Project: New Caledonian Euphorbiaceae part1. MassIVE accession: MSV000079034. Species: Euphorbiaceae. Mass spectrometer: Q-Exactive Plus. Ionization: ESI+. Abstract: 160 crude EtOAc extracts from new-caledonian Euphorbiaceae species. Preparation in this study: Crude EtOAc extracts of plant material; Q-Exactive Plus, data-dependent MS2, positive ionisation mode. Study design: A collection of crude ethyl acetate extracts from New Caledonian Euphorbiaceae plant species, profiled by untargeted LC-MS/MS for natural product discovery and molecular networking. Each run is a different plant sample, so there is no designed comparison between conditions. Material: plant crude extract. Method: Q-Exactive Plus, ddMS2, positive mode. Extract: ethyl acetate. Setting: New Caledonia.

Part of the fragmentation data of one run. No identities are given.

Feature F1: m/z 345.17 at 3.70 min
175.075: 1000
137.060: 940
163.075: 879
151.075: 661
203.106: 610
131.049: 484
177.091: 318
145.065: 295
171.080: 265
103.054: 261
257.116: 255
165.091: 252
143.085: 236
188.083: 215
199.112: 202
299.164: 192
175.111: 182
133.065: 174
205.085: 167
299.127: 165
267.101: 164
105.070: 159

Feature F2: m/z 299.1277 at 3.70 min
257.117: 1000
256.109: 272
242.093: 169
239.106: 117
201.091: 105
253.122: 90
258.120: 74
211.111: 71
229.122: 71
225.091: 64
299.127: 63
271.133: 61
284.104: 60
241.086: 58
197.096: 55
213.128: 42
281.119: 38
259.097: 33
187.074: 33
243.099: 30
226.098: 29
255.101: 27

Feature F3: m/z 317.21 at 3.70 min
233.080: 1000
257.117: 582
203.070: 163
259.096: 108
234.084: 85
299.128: 84
227.070: 71
271.133: 65
258.120: 63
229.122: 60
229.086: 57
231.065: 49
225.091: 49
241.086: 48
242.093: 45
281.117: 40
197.096: 37
253.122: 34
239.106: 33
256.110: 33
284.105: 30
243.100: 25

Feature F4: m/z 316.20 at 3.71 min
316.198: 1000
233.080: 711
257.117: 398
203.070: 124
229.121: 120
299.126: 82
259.096: 69
211.111: 52
297.185: 50
229.087: 48
215.107: 45
281.117: 43
227.070: 42
203.106: 41
271.132: 40
227.106: 39
231.065: 35
225.091: 32
241.086: 32
242.094: 31
298.189: 30
163.075: 30

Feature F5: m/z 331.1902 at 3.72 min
163.075: 1000
177.091: 266
135.080: 180
163.111: 127
125.096: 110
181.122: 101
313.179: 100
109.102: 97
331.190: 76
295.170: 58
203.107: 57
189.091: 52
147.080: 49
211.112: 48
229.122: 48
164.079: 46
137.096: 45
123.081: 45
177.054: 45
107.086: 43
149.096: 42
201.091: 41

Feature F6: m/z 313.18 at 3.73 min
163.075: 1000
313.179: 714
227.106: 664
229.086: 430
213.127: 399
211.112: 290
295.169: 266
199.112: 254
215.106: 248
241.158: 227
177.091: 225
243.101: 201
255.137: 193
135.080: 192
203.106: 191
229.121: 187
189.091: 178
201.091: 164
185.096: 161
163.111: 161
69.071: 155
95.086: 133

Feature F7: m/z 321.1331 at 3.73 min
205.086: 1000
71.050: 153
306.086: 112
177.091: 104
257.118: 90
145.064: 86
206.089: 76
223.060: 59
203.070: 53
121.101: 51
165.055: 43
119.086: 21
93.071: 21
107.086: 21
190.063: 20

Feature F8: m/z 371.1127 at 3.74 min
164.083: 1000
209.044: 559
163.075: 347
131.049: 330
207.029: 208
103.054: 186
149.060: 118
107.049: 108
135.080: 80
221.081: 78
133.065: 65
165.088: 56
148.052: 52
233.044: 46
179.034: 41
132.057: 38
193.085: 37
223.060: 36
105.070: 32
72.081: 30
161.059: 29
181.050: 29

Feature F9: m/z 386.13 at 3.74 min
235.060: 1000
236.063: 234
207.065: 113
208.068: 22

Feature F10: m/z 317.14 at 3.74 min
233.080: 1000
257.117: 531
203.070: 170
259.096: 128
217.086: 114
299.129: 90
299.200: 86
227.070: 83
234.085: 83
229.121: 82
223.148: 82
271.133: 76
281.189: 71
229.087: 62
242.093: 58
239.178: 51
281.118: 49
107.086: 48
169.101: 46
225.091: 45
258.121: 45
253.121: 45

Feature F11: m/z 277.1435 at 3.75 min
190.099: 1000
189.091: 529
217.086: 519
161.060: 422
245.117: 326
175.075: 299
203.106: 274
217.121: 234
203.070: 194
157.101: 191
199.112: 172
97.065: 147
235.095: 135
171.116: 129
159.080: 127
175.112: 119
143.085: 94
173.096: 93
149.059: 93
191.103: 89
121.065: 87
161.096: 82

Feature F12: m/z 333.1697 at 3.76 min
159.080: 1000
241.122: 993
213.091: 827
187.075: 818
171.080: 809
199.075: 705
273.111: 686
315.159: 572
163.075: 435
173.059: 413
228.114: 398
283.132: 337
223.111: 337
255.138: 336
95.086: 335
211.111: 324
175.075: 308
195.116: 288
185.096: 283
213.126: 273
131.085: 267
333.168: 264

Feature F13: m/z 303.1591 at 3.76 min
303.159: 1000
273.148: 402
217.086: 340
151.039: 76
201.091: 49
257.153: 40
187.075: 40
165.054: 38
219.065: 38
189.091: 34
274.152: 34
285.149: 33
175.076: 30
121.101: 30
147.080: 30
109.101: 27
95.086: 25
173.096: 23
133.101: 23
218.089: 23
145.065: 21
229.121: 20

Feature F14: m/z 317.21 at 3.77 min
233.080: 1000
257.117: 600
203.070: 169
259.096: 109
299.127: 90
217.085: 87
234.084: 76
227.070: 76
271.132: 73
229.122: 62
229.086: 61
258.121: 61
225.091: 59
242.093: 57
231.065: 54
281.116: 50
317.206: 49
197.096: 41
299.199: 41
239.105: 41
253.122: 39
241.085: 37

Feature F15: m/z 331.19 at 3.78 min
163.075: 1000
177.091: 304
211.112: 197
135.080: 160
331.189: 141
313.179: 134
201.091: 113
125.096: 111
225.127: 110
109.101: 102
163.111: 101
253.121: 98
187.075: 93
181.122: 90
271.132: 88
147.080: 88
171.080: 86
204.078: 81
81.070: 81
123.080: 80
107.086: 79
189.091: 78

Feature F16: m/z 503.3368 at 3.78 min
189.163: 1000
503.338: 819
217.159: 663
175.148: 613
457.331: 462
173.132: 416
119.086: 392
421.311: 368
95.086: 349
467.315: 344
159.117: 340
187.148: 338
231.138: 335
267.158: 307
145.101: 296
105.070: 293
203.143: 275
121.101: 271
133.101: 269
249.148: 263
107.086: 263
437.306: 260

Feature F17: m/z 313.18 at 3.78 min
313.179: 1000
145.065: 452
159.080: 338
213.127: 131
163.075: 86
227.106: 78
199.112: 76
215.106: 68
201.091: 68
197.096: 61
211.111: 55
295.169: 48
189.091: 45
229.086: 45
95.086: 44
69.070: 43
229.122: 39
185.096: 38
83.086: 36
177.091: 36
173.096: 35
147.080: 35

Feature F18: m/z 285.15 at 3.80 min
211.111: 1000
121.065: 295
225.127: 123
213.127: 100
212.115: 80
267.174: 80
199.112: 59
285.151: 54
196.088: 47
159.117: 43
171.080: 39
195.080: 38
145.101: 37
197.096: 36
133.101: 34
253.122: 34
210.104: 32
185.096: 32
239.143: 32
193.101: 32
183.116: 31
131.085: 31

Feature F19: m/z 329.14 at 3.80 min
255.101: 1000
283.132: 568
227.106: 502
211.111: 471
183.117: 392
209.096: 361
297.111: 331
251.106: 309
223.111: 279
269.117: 240
283.096: 235
199.111: 233
163.075: 214
237.091: 190
228.110: 188
241.122: 181
181.101: 169
197.132: 162
225.127: 159
195.117: 129
279.102: 129
213.127: 99

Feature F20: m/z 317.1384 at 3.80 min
165.054: 1000
233.080: 672
257.117: 386
109.101: 226
151.111: 195
191.106: 172
225.091: 170
137.096: 144
203.070: 120
179.107: 116
215.106: 110
229.122: 89
231.101: 88
201.091: 71
239.107: 70
259.096: 67
271.133: 61
299.128: 60
227.070: 59
234.084: 57
97.065: 56
243.101: 54

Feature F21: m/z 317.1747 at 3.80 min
317.174: 1000
165.054: 816
233.080: 463
257.117: 292
109.101: 177
151.112: 158
191.107: 141
137.096: 131
225.091: 115
215.106: 111
179.107: 95
203.070: 92
231.101: 71
229.122: 69
259.096: 57
239.106: 50
187.111: 48
299.127: 42
243.101: 40
166.058: 39
227.070: 39
299.163: 38

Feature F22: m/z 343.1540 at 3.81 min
256.109: 1000
241.086: 418
255.101: 376
227.106: 360
228.114: 297
213.091: 233
214.098: 205
257.114: 106
219.101: 85
253.085: 65
199.111: 61
297.148: 55
229.120: 44
133.065: 43
217.086: 37
325.143: 37
343.153: 36
199.075: 34
212.083: 33
229.086: 33
242.089: 30
254.093: 30

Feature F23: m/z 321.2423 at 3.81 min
267.210: 1000
211.148: 578
213.164: 576
147.117: 491
131.085: 439
159.116: 436
133.101: 399
145.101: 390
215.179: 349
197.132: 309
157.101: 300
225.164: 290
171.117: 283
119.086: 271
95.086: 270
107.086: 256
81.070: 253
173.132: 253
121.101: 217
109.101: 216
183.117: 206
199.147: 191

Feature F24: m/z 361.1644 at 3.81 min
256.109: 1000
241.086: 328
255.101: 327
228.114: 325
227.106: 255
214.098: 235
213.091: 196
257.114: 135
229.121: 75
297.147: 74
343.154: 62
253.085: 55
199.112: 47
255.137: 43
187.112: 41
199.075: 40
269.153: 39
215.105: 36
217.085: 35
215.070: 35
185.096: 34
361.163: 34

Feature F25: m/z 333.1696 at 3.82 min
333.169: 1000
187.111: 555
159.080: 521
241.122: 488
171.080: 467
187.075: 396
213.091: 393
199.075: 326
273.112: 300
173.060: 299
163.075: 287
147.080: 280
175.075: 259
228.114: 240
315.158: 238
255.137: 204
283.133: 194
185.096: 193
131.086: 190
215.107: 188
204.078: 187
201.090: 176

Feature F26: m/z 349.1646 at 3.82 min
211.112: 1000
183.117: 825
171.080: 672
225.127: 666
229.122: 628
213.127: 548
199.111: 548
253.122: 510
239.106: 402
271.132: 364
215.070: 353
243.138: 331
241.122: 322
187.075: 300
219.102: 278
171.117: 271
185.096: 271
215.107: 257
257.117: 255
169.101: 252
197.096: 251
157.101: 221

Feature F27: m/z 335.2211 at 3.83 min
335.219: 1000
317.211: 523
149.132: 365
83.050: 299
135.117: 258
133.101: 246
95.086: 237
107.086: 214
257.190: 213
239.179: 208
109.101: 187
123.117: 169
299.200: 165
181.085: 160
121.101: 142
81.070: 137
93.070: 134
55.055: 121
201.164: 118
187.111: 118
147.116: 116
165.091: 113

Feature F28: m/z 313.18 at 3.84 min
227.107: 1000
313.179: 448
211.112: 153
145.065: 141
159.080: 117
213.127: 110
163.075: 84
228.110: 81
199.112: 60
209.096: 54
197.095: 51
295.168: 51
253.122: 47
267.175: 46
253.159: 42
121.101: 35
201.090: 35
225.128: 35
185.096: 34
239.107: 30
95.086: 29
147.081: 29

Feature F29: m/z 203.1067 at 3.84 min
203.107: 1000
175.112: 263
188.083: 205
157.101: 115
174.067: 104
107.049: 94
175.076: 89
160.088: 66
147.117: 66
185.096: 64
69.034: 55
123.044: 55
161.096: 50
119.086: 49
97.065: 43
147.080: 42
142.078: 37
133.101: 32
105.070: 26
129.070: 25
79.055: 25
161.060: 24

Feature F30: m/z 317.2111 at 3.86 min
163.075: 1000
135.080: 185
164.078: 169
123.117: 107
109.101: 75
95.086: 71
121.065: 62
149.132: 61
107.086: 59
177.091: 53
317.210: 48
121.101: 42
189.091: 40
83.049: 40
81.070: 39
147.080: 38
133.101: 35
93.070: 34
167.143: 33
203.106: 33
229.122: 27
135.116: 26

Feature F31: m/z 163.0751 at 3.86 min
135.080: 1000
163.075: 394
107.086: 222
79.055: 112
148.052: 108
91.054: 100
117.070: 75
105.070: 68
136.083: 47
115.054: 33
121.065: 31
113.964: 29
109.065: 28
145.065: 25
84.960: 24
119.060: 21

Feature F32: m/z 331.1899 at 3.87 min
163.075: 1000
177.091: 221
135.080: 173
125.096: 147
109.101: 103
163.112: 103
313.180: 80
181.122: 80
331.190: 65
295.169: 63
164.078: 56
121.101: 55
189.091: 54
137.096: 50
203.107: 50
147.080: 46
211.112: 46
177.055: 46
201.092: 41
215.107: 39
107.086: 38
229.123: 37

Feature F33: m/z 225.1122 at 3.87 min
165.091: 1000
210.089: 752
133.065: 394
150.068: 243
162.067: 239
137.060: 235
105.070: 231
195.065: 214
177.055: 198
193.086: 174
149.060: 156
105.034: 110
163.039: 90
197.081: 82
178.061: 78
135.081: 77
161.060: 76
166.094: 65
225.110: 61
209.081: 53
211.092: 52
109.065: 40

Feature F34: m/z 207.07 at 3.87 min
151.075: 1000
179.070: 822
192.042: 425
115.964: 184
148.052: 144
191.034: 143
136.052: 120
163.039: 109
176.084: 94
163.075: 84
184.969: 70
65.011: 48
121.065: 48
133.975: 47
152.079: 46
174.032: 40
180.073: 40
91.055: 34

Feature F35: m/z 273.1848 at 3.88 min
189.091: 1000
177.091: 493
203.106: 459
137.060: 441
163.075: 382
69.070: 321
97.101: 279
273.185: 262
175.075: 238
217.122: 223
191.106: 218
83.086: 217
55.055: 200
185.096: 90
190.095: 77
231.138: 75
199.112: 71
159.080: 69
123.117: 61
151.075: 58
171.080: 54
165.091: 54

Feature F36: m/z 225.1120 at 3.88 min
165.091: 1000
210.088: 750
133.065: 454
150.068: 283
162.067: 268
105.070: 266
137.060: 252
195.065: 245
166.094: 203
193.086: 180
211.092: 178
105.034: 111
163.039: 108
135.080: 97
178.061: 96
197.081: 85
161.060: 79
225.111: 74
134.067: 69
163.071: 66
151.072: 60
194.090: 59

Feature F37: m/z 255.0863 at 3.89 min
225.039: 1000
240.063: 789
255.086: 595
197.044: 315
211.060: 188
243.050: 140
207.029: 131
179.034: 77
167.034: 75
226.043: 68
136.052: 67
241.066: 46
151.039: 44
165.055: 37
227.106: 34
181.049: 34
164.047: 33
169.050: 33
185.096: 32
153.055: 29
183.065: 28
195.029: 27

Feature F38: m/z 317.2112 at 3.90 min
163.075: 1000
135.080: 172
233.081: 151
123.117: 122
317.211: 119
107.086: 96
109.101: 82
95.086: 80
135.117: 78
257.117: 74
147.080: 73
299.200: 68
121.065: 62
164.079: 62
133.101: 56
93.070: 56
121.101: 50
81.070: 49
165.091: 45
189.091: 45
203.107: 44
149.132: 44

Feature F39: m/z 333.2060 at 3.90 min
300.208: 1000
267.174: 618
197.096: 226
285.185: 212
188.119: 184
163.075: 138
301.211: 111
173.096: 105
111.080: 100
213.127: 94
214.135: 81
160.088: 78
185.096: 77
187.075: 77
211.112: 77
187.112: 77
282.198: 73
315.195: 71
199.076: 69
212.119: 68
241.123: 61
151.038: 60

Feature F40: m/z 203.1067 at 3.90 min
203.106: 1000
175.111: 243
188.083: 193
157.101: 105
174.067: 98
175.076: 94
107.049: 85
147.117: 79
160.088: 70
185.096: 62
119.085: 57
161.059: 52
123.044: 52
161.096: 50
133.101: 48
69.034: 47
97.065: 44
105.070: 36
142.078: 35
147.080: 30
107.086: 27
143.085: 26

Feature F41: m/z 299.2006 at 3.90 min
267.174: 1000
197.096: 741
163.075: 697
173.096: 424
211.111: 370
203.106: 341
213.127: 293
123.117: 272
185.096: 242
121.065: 233
225.127: 231
161.096: 230
239.143: 227
188.119: 204
299.200: 201
147.080: 195
111.081: 193
215.107: 178
135.080: 175
229.122: 174
95.086: 166
187.111: 162

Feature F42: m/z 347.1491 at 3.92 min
211.112: 1000
259.133: 631
183.117: 396
227.107: 321
199.112: 229
255.102: 168
213.091: 162
171.116: 150
173.096: 132
225.127: 132
189.127: 127
157.101: 121
269.117: 120
223.111: 119
253.122: 103
209.096: 101
181.101: 91
287.128: 83
212.115: 80
201.127: 76
201.091: 75
159.081: 72

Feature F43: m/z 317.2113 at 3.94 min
163.075: 1000
121.101: 550
275.200: 531
317.211: 516
289.216: 496
135.080: 472
107.086: 417
159.080: 385
81.070: 370
95.086: 330
299.201: 329
149.096: 322
229.122: 313
147.080: 290
161.132: 285
239.179: 285
281.190: 265
109.102: 263
119.086: 257
135.117: 257
171.117: 223
93.070: 220

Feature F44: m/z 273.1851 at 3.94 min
189.091: 1000
177.091: 568
203.107: 527
137.060: 470
69.070: 400
163.075: 392
273.184: 359
217.122: 306
175.075: 278
97.101: 278
83.086: 273
191.106: 259
55.055: 235
185.096: 177
199.111: 164
231.137: 121
159.081: 117
217.087: 114
151.075: 94
241.120: 84
109.101: 79
230.130: 75

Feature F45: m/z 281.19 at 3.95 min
281.189: 1000
121.065: 708
211.111: 535
225.127: 484
159.080: 347
95.086: 313
173.096: 282
123.080: 248
145.101: 232
187.112: 229
239.143: 225
197.096: 217
199.111: 182
185.096: 169
109.065: 166
81.070: 165
119.086: 159
239.107: 155
107.086: 149
253.158: 145
147.080: 130
159.117: 118

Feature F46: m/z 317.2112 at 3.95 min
163.075: 1000
275.200: 594
317.210: 547
289.216: 511
121.101: 439
159.080: 402
135.080: 383
107.086: 318
81.070: 308
149.096: 293
239.179: 268
229.123: 247
299.200: 234
281.190: 233
161.132: 232
147.080: 209
95.086: 197
183.116: 196
119.086: 196
177.091: 190
171.116: 188
233.081: 181

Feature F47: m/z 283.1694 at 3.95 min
283.169: 1000
121.065: 543
149.096: 73
241.122: 58
171.080: 52
199.112: 49
107.086: 48
185.096: 43
265.159: 39
197.096: 30
123.081: 30
119.086: 27
175.112: 27
133.101: 24
161.096: 23
147.080: 23
122.068: 21
163.112: 21
105.070: 17
95.086: 16
159.080: 16
121.101: 16

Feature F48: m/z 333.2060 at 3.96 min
300.208: 1000
267.174: 788
187.075: 323
163.075: 318
171.080: 291
197.096: 271
199.076: 268
159.080: 249
241.122: 247
285.185: 237
273.112: 236
204.077: 218
213.091: 217
176.083: 217
333.202: 216
188.119: 205
315.196: 186
213.127: 176
111.081: 175
205.086: 173
173.096: 170
127.112: 168

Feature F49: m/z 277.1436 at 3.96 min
217.086: 1000
161.060: 787
245.117: 629
189.091: 628
203.107: 539
217.121: 406
175.075: 394
203.070: 389
157.101: 353
97.065: 289
199.112: 268
171.117: 244
175.112: 199
149.060: 197
143.085: 168
121.065: 163
93.070: 145
161.096: 142
185.096: 138
189.127: 136
159.116: 134
173.096: 130

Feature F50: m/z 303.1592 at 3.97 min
303.159: 1000
187.075: 968
147.080: 839
175.075: 837
173.060: 509
229.086: 469
273.148: 228
161.060: 201
189.091: 194
201.091: 181
285.149: 120
215.107: 119
243.102: 116
159.081: 112
225.127: 110
229.121: 104
211.111: 93
69.071: 92
230.130: 83
235.096: 78
173.096: 71
261.112: 69

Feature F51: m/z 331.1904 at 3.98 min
163.075: 1000
161.060: 449
295.169: 405
227.106: 331
331.189: 313
217.122: 287
313.179: 283
175.075: 269
277.158: 263
225.092: 228
211.112: 222
229.122: 219
201.091: 218
177.054: 216
225.127: 199
187.075: 196
267.174: 183
199.111: 182
207.081: 162
263.128: 150
203.107: 142
177.090: 140

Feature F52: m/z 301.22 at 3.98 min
159.080: 1000
185.096: 767
213.127: 676
283.204: 625
187.075: 615
145.101: 612
157.101: 603
131.086: 579
109.101: 575
95.086: 529
171.117: 521
163.075: 518
119.086: 495
199.112: 485
81.070: 484
83.086: 483
213.091: 482
185.132: 481
171.080: 479
107.086: 427
197.096: 422
143.086: 419

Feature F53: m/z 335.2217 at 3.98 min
107.049: 1000
69.070: 967
109.101: 319
95.086: 316
81.070: 293
133.101: 239
79.055: 234
107.086: 228
111.117: 216
93.070: 203
131.086: 199
105.070: 190
91.055: 181
119.086: 181
135.117: 172
121.101: 171
117.070: 155
55.055: 144
59.050: 144
175.148: 141
123.117: 140
83.086: 132

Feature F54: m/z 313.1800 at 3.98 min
227.107: 1000
313.179: 898
211.112: 698
201.091: 695
161.060: 694
199.112: 600
295.169: 526
241.159: 465
187.075: 462
225.091: 452
213.128: 438
239.106: 426
147.080: 415
253.122: 388
185.096: 278
161.096: 276
213.091: 269
225.126: 264
267.174: 262
95.086: 247
253.157: 238
175.076: 230

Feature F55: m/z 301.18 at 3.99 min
301.180: 1000
185.096: 471
159.080: 365
145.101: 275
187.075: 256
199.112: 240
213.127: 236
173.096: 205
163.075: 197
171.117: 195
95.086: 193
157.101: 193
171.080: 192
241.122: 186
187.111: 169
161.096: 168
283.169: 167
81.070: 162
131.086: 161
185.132: 158
119.086: 155
213.091: 148

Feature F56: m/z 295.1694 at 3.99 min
225.091: 1000
295.169: 602
239.107: 427
253.122: 374
95.086: 330
197.096: 300
209.097: 287
67.055: 260
277.160: 250
280.146: 249
207.081: 238
81.070: 234
267.174: 226
252.150: 219
249.164: 216
187.075: 208
252.115: 190
211.112: 189
121.101: 183
55.055: 183
235.111: 181
109.101: 178

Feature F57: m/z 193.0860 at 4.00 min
161.060: 1000
133.065: 941
105.070: 800
193.086: 159
165.091: 131
115.054: 99
143.060: 81
91.055: 70
162.063: 60
137.060: 60
150.067: 48
79.055: 45
134.068: 44
103.054: 42
107.049: 40
133.101: 30
135.044: 30
119.086: 28
106.073: 28
147.044: 27
55.018: 27
133.029: 27

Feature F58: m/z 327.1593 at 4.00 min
327.159: 1000
312.135: 505
297.112: 445
313.139: 55
298.114: 40
205.050: 40
227.106: 20

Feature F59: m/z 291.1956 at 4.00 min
119.086: 1000
81.070: 842
147.080: 717
79.055: 608
145.101: 598
135.080: 581
107.086: 514
131.086: 452
93.070: 422
97.102: 414
67.055: 407
55.055: 404
121.065: 396
273.185: 378
121.101: 370
291.195: 362
117.070: 357
105.070: 343
161.096: 341
83.086: 304
91.055: 301
95.086: 292

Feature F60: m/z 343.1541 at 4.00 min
137.060: 1000
204.078: 523
161.060: 516
151.075: 482
163.075: 468
131.049: 437
191.107: 366
145.065: 337
219.101: 312
240.232: 254
159.081: 237
103.055: 228
177.090: 196
193.086: 184
293.118: 183
162.067: 166
151.039: 157
175.076: 152
310.120: 132
343.153: 130
227.107: 129
265.123: 128

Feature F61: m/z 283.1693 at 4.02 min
283.169: 1000
121.065: 399
199.111: 56
149.096: 56
171.080: 52
107.086: 47
241.121: 46
185.096: 44
241.158: 42
197.096: 34
133.101: 30
95.086: 29
147.080: 28
161.096: 28
105.070: 24
123.080: 24
111.080: 24
213.127: 24
119.085: 23
265.158: 23
81.070: 22
163.112: 21

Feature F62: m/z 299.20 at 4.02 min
299.200: 1000
211.112: 387
159.080: 364
213.128: 317
163.075: 315
187.112: 291
281.190: 279
157.101: 271
133.101: 270
64.094: 264
123.117: 254
95.086: 252
197.096: 239
109.101: 226
147.080: 224
119.086: 224
173.096: 208
183.117: 206
201.127: 201
161.096: 189
121.101: 183
225.127: 183

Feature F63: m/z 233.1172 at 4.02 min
173.096: 1000
201.091: 565
145.101: 491
158.072: 248
155.085: 98
174.099: 80
143.085: 78
186.067: 77
183.092: 70
233.117: 58
202.094: 55
189.091: 43
218.093: 36
146.104: 32
171.080: 31
159.077: 23
117.070: 22
